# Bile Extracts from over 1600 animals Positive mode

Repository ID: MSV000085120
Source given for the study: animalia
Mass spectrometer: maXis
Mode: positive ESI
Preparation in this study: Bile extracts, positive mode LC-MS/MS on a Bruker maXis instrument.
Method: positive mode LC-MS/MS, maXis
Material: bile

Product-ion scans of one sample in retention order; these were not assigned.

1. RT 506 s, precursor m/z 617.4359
 mass/charge    Intensity
    100.0027            5
    155.1033            6
    279.1296            5
    285.2447            5
    288.9348            6
    307.1633            6
    313.2618            8
    333.2029           18
    334.1942            6
    335.1501            5
    335.2094            9
    363.1734           10
    389.2318            5
    393.9834            5
    413.9843            6
    455.9781            6
    475.3322            5
    477.9859            9
    540.0065           25
    560.2607            6
    615.4154           19
    617.4396          100

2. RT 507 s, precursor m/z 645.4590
 mass/charge    Intensity
    305.1768            4
    307.1327            4
    307.1602            5
    309.1601            7
    311.2540            4
    333.1724            4
    335.1836            4
    335.2222            7
    337.1966            5
    339.2887            5
    365.2238            7
    389.2177            4
    421.2578            5
    443.3065            4
    526.2124            4
    578.4343            6
    579.4186            7
    580.3595            5
    580.4372            4
    642.4105            5
    643.4534           36
    645.4650          100

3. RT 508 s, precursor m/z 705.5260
 mass/charge    Intensity
    184.0775            5
    209.0799            4
    226.9478            4
    267.1198            3
    283.1639            4
    341.2841            3
    365.1792            3
    367.2500           11
    407.2262            4
    407.2803            5
    408.2801            3
    423.2342            3
    423.2706            5
    533.3927            4
    635.4356            3
    649.4714            5
    675.4357            4
    675.4816            3
    702.4809            9
    703.4575           34
    703.5073           44
    705.5182          100

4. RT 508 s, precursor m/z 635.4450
 mass/charge    Intensity
    110.1136            5
    184.0822            8
    267.1300            9
    295.1530            5
    297.1354            5
    297.1723           26
    313.2470            5
    321.1733            5
    335.2173            9
    353.1869            7
    379.2433            5
    380.2340            4
    383.2840            4
    405.2342            4
    406.2209            5
    407.2806            5
    439.3378            6
    461.3154            5
    617.4633            5
    633.3172           10
    633.4358          100
    635.4490           84

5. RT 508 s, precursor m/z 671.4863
 mass/charge    Intensity
    184.0775           25
    213.1279            4
    293.2164            3
    301.1278            4
    309.1900            3
    313.2760            3
    319.2289           10
    321.2320            3
    335.2238            9
    340.2903            3
    341.3028            4
    375.2313            4
    375.2560            6
    532.3458            3
    601.4128            3
    667.4307            3
    668.4478            8
    669.2913            3
    669.3235            3
    669.3813            4
    669.4681           29
    671.4857          100

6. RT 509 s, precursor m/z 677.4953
 mass/charge    Intensity
    121.1084            2
    149.1321            2
    184.0753           37
    185.0783            3
    195.1048            2
    285.1495            2
    313.2739            2
    365.2288           13
    366.2274            4
    367.2218            3
    367.2467            4
    421.2522            3
    507.3701            5
    508.3514            2
    544.2719            2
    577.3505            2
    577.4039            8
    674.4515            6
    674.5047            7
    675.4648           19
    675.5027           19
    677.4945          100

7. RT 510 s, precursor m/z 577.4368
 mass/charge    Intensity
    181.0883            7
    184.0685            4
    239.1267            5
    265.1691            6
    267.1353            5
    285.2462            9
    293.2066           22
    294.2121            8
    297.1683            5
    311.2441            4
    334.2336            5
    349.2105            6
    349.2338            5
    375.3017            6
    383.2856            6
    501.3405            5
    559.4211            5
    561.4077            5
    574.4253           11
    575.3339            5
    575.4186           27
    577.4380          100

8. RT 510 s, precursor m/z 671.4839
 mass/charge    Intensity
    184.0721           19
    199.1600            3
    301.0958            3
    313.2588            4
    319.1752            4
    319.2278           12
    320.2269            4
    331.2011            4
    333.1904            4
    335.2088            6
    337.2768            3
    347.2156            3
    347.2457            3
    375.2453           10
    386.1854            3
    403.2870            6
    531.3586            3
    545.3790            3
    613.4296            3
    668.4688            5
    669.4662           24
    671.4840          100

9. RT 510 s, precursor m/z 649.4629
 mass/charge    Intensity
    253.1035            4
    293.2156            4
    309.1690            8
    309.2134            4
    335.2253           14
    337.2060            7
    339.2874            5
    365.2295           14
    393.2347            5
    421.2506            6
    617.4366            4
    646.4672           14
    647.4846          100
    649.4665           91

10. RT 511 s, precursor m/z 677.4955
 mass/charge    Intensity
    184.0755           93
    185.0800            6
    365.2271           20
    367.2393            4
    421.2425            7
    423.2599            5
    507.3661            6
    508.3701            5
    549.3809            4
    577.4079            6
    578.4100            4
    674.4810           13
    675.4830           45
    677.4946          100

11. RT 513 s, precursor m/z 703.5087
 mass/charge    Intensity
    184.0755           12
    223.0646           17
    225.0445            6
    226.9534           10
    285.0098            7
    299.0620           26
    300.0642            5
    309.2018            5
    355.0699           26
    356.0679            9
    357.0681            5
    359.0250           19
    360.0295           10
    365.1871            5
    365.2309            9
    373.0813            7
    421.2520            9
    603.4252            9
    701.3828            8
    701.4534           13
    701.4874           17
    703.5112          100

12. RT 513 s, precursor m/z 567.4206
 mass/charge    Intensity
    158.9668           14
    180.0852            6
    195.0989            8
    203.1523            6
    209.1227            7
    223.1306            9
    226.9509           22
    227.9555            7
    253.1385            7
    284.2777           10
    311.1751           13
    312.3268            7
    313.2767            8
    428.0170            6
    489.3724            5
    490.2909            6
    535.4148            7
    564.4182            8
    565.3171            9
    565.3587           16
    565.4065           20
    567.4207          100

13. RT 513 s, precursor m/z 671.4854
 mass/charge    Intensity
    177.1018            5
    184.0766           17
    197.1360            4
    200.9583            5
    226.0476            5
    283.2724            7
    313.2661            7
    316.1896            5
    319.2233            7
    323.2189            5
    333.1681            5
    333.2061           12
    359.0399            5
    360.0278            7
    361.2346            5
    375.2594            8
    389.2287            6
    603.4338            7
    668.4544           10
    669.3597            6
    669.4668           66
    671.4846          100

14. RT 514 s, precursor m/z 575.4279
 mass/charge    Intensity
    109.1066            2
    163.0774            2
    184.0778            1
    200.9522            1
    233.1305            2
    247.1884            1
    261.1396            1
    285.2387            5
    291.1939           22
    292.1747            3
    292.1921            3
    347.2134            6
    348.2112            1
    349.2408            1
    557.4278            1
    572.5236            1
    573.3369            1
    573.4115            7
    573.4574            3
    575.4293          100

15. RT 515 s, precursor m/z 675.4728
 mass/charge    Intensity
    153.0660            4
    184.0756          100
    185.0763            7
    200.9512            9
    335.1750            5
    335.2211            7
    337.1897            7
    365.2083            5
    365.2325            9
    393.2494            4
    419.1635            4
    421.2291            4
    423.2602            5
    671.4534            4
    671.4860            5
    672.4437            9
    672.4842           14
    673.3716            5
    673.4973           62
    675.4703           61

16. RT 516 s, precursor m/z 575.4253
 mass/charge    Intensity
     95.0905            3
    105.0814            2
    175.1143            2
    183.0597            2
    184.0673            2
    195.0706            2
    265.1704            2
    285.1793            2
    285.2374            4
    291.1226            2
    291.1919           19
    292.1927            7
    295.1429            2
    311.2458            2
    346.7853            2
    347.2163            5
    349.2313            2
    519.3615            2
    573.3664            2
    573.4075            4
    573.4631            4
    575.4264          100

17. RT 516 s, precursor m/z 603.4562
 mass/charge    Intensity
    111.1180            4
    119.0847            4
    173.1063            4
    226.9541            4
    283.1004            4
    285.2358            8
    291.1924            9
    297.0974            4
    311.2196            5
    313.2716            5
    319.1958            4
    319.2224            9
    347.2151            5
    375.2542           11
    503.3810            4
    544.2597            8
    545.4149            5
    600.4299            9
    601.3466           10
    601.4466           54
    601.5282            8
    603.4610          100

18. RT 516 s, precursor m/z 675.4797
 mass/charge    Intensity
    184.0763           83
    185.0542            5
    185.0864            6
    200.9488           11
    291.1959            7
    335.2141            7
    336.9288            9
    337.2024            8
    339.2923            8
    363.1752            6
    365.2324           13
    390.2387            5
    419.1847            8
    507.3629            6
    599.5045            5
    605.4462            5
    619.4584            6
    672.4481           22
    672.4794           18
    673.3590           14
    673.5013          100
    675.4892           67

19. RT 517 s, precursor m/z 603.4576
 mass/charge    Intensity
    200.9596            4
    285.2429            4
    291.1917           13
    292.1945            5
    311.2576            5
    319.2201            6
    375.2496            4
    376.2490            5
    601.2977            4
    601.4416          100
    603.4562           88

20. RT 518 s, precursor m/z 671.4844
 mass/charge    Intensity
    184.0723           29
    184.8925           21
    229.1364           10
    281.1300           10
    319.2231           21
    333.1932           12
    335.2163           42
    339.2948           12
    357.1826           11
    359.2129           15
    391.2032           19
    391.2408           15
    419.2057           10
    464.3955           13
    545.3828           10
    571.4796           11
    601.4077           11
    601.4515           11
    603.4540           28
    668.4480           13
    669.3401           15
    669.4592          100

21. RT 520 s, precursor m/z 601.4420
 mass/charge    Intensity
     95.0935            3
    158.9696            6
    211.0978            3
    265.1835            5
    271.1918            3
    291.1934           25
    292.1715            3
    292.2005            3
    311.2599            5
    313.2555            3
    313.2741            3
    317.1858            3
    319.2101            4
    347.2213            3
    375.2439            3
    463.3039            4
    463.3701           18
    464.3708           12
    545.4016            3
    598.4631            3
    599.4167           16
    601.4434          100

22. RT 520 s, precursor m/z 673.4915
 mass/charge    Intensity
    184.0752           41
    184.8925            4
    200.9536            5
    313.2644            4
    333.1717            5
    335.1813            8
    335.2164           12
    336.1891            4
    339.2773            4
    363.1924            4
    363.2102            5
    375.2599            4
    389.2139            4
    391.2459            5
    463.3796            5
    546.3962            3
    603.4470            4
    670.4291            4
    670.4760            4
    671.3837            5
    671.4833           57
    673.4941          100

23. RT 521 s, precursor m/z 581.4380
 mass/charge    Intensity
    109.0767            3
    151.1216            6
    195.1021            3
    205.9910            3
    237.1451           11
    238.1433            4
    267.1351            4
    269.1729            9
    271.2020            4
    278.2215            3
    311.2342            4
    311.2613            5
    313.2756            7
    323.1667            4
    325.1869            5
    339.2666            5
    521.3808            4
    549.4081            7
    578.4002            7
    579.3784           15
    579.4384           19
    581.4378          100

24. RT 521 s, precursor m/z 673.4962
 mass/charge    Intensity
    184.0440            2
    184.0765           10
    200.9561            5
    307.1522            3
    317.2079            2
    319.2201            3
    335.2170            9
    336.1624            2
    345.1740            2
    363.1670            2
    375.2391            3
    391.2088            2
    391.2475            3
    392.2168            2
    515.3533            2
    533.3159            2
    602.4210            2
    607.4556            2
    670.4016            2
    670.4985            2
    671.4890           19
    673.4967          100

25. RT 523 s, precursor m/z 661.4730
 mass/charge    Intensity
    107.0943            5
    153.1274            4
    230.0389            4
    251.2222            5
    252.8641            7
    257.2474            4
    267.1401            5
    313.2848            8
    323.2096            6
    349.2023           25
    350.2003            5
    379.2459            6
    381.2847            4
    405.1945            6
    433.2543            4
    463.3499            5
    542.2513            5
    595.4252            6
    601.4683            6
    658.4774            9
    659.4612           32
    661.4639          100

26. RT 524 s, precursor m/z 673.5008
 mass/charge    Intensity
    184.0468            5
    184.0739           16
    307.1452            3
    335.2168           17
    336.2260            3
    339.2746            3
    339.3020            3
    340.2809            3
    375.2522            2
    389.2408            3
    391.2484            6
    392.2545            3
    393.2659            3
    419.2154            3
    602.4519            3
    603.4583            4
    605.4828            5
    607.4721            2
    608.4481            3
    670.4580            4
    671.4784           12
    673.4957          100

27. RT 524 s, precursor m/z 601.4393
 mass/charge    Intensity
     95.0586            2
    123.1094            2
    138.0141            2
    200.9528            8
    226.9463            3
    237.1955            2
    285.2366            4
    287.1633            2
    291.1895            6
    317.1530            3
    317.2087           30
    318.1435            2
    318.2065            5
    373.2249            7
    375.2090            2
    463.3776            2
    544.2597            3
    557.4956            3
    585.4755            2
    599.3796            3
    599.4337            3
    601.4413          100

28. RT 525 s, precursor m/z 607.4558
 mass/charge    Intensity
    109.1020            7
    125.1040            7
    159.1180            5
    183.0680            6
    193.1207            6
    200.9574           43
    237.1420            9
    265.1428            5
    269.1701            8
    285.2512            6
    293.2107            9
    294.2114            5
    313.2662            5
    321.2391            9
    339.3049            5
    351.2502            5
    377.2682            5
    463.3047            6
    575.4273           10
    604.4421           11
    604.4800            8
    605.4692          100

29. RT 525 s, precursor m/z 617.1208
 mass/charge    Intensity
     95.0915            2
    102.0788            3
    161.1046            3
    184.8923            4
    197.0805            3
    198.1239            2
    203.1461            2
    218.9167            3
    223.0691            2
    284.9174            2
    299.0811            3
    301.0554            3
    313.2713            2
    317.1905            3
    340.2210            2
    453.3697            2
    540.0128            4
    597.5015            2
    614.4448            7
    615.3559            3
    615.4700            9
    617.1186          100

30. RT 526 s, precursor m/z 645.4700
 mass/charge    Intensity
     97.0975            2
    107.9814            2
    264.2737            2
    290.2465            2
    307.1903            2
    313.2822            6
    317.2023            2
    333.2068           19
    334.2072            5
    335.2142            6
    337.2324            2
    389.2101            7
    390.2269            3
    391.2389            4
    507.3509            2
    577.4125            2
    577.4487            2
    581.4359            2
    642.4183            2
    643.3760            2
    643.4407            5
    645.4684          100
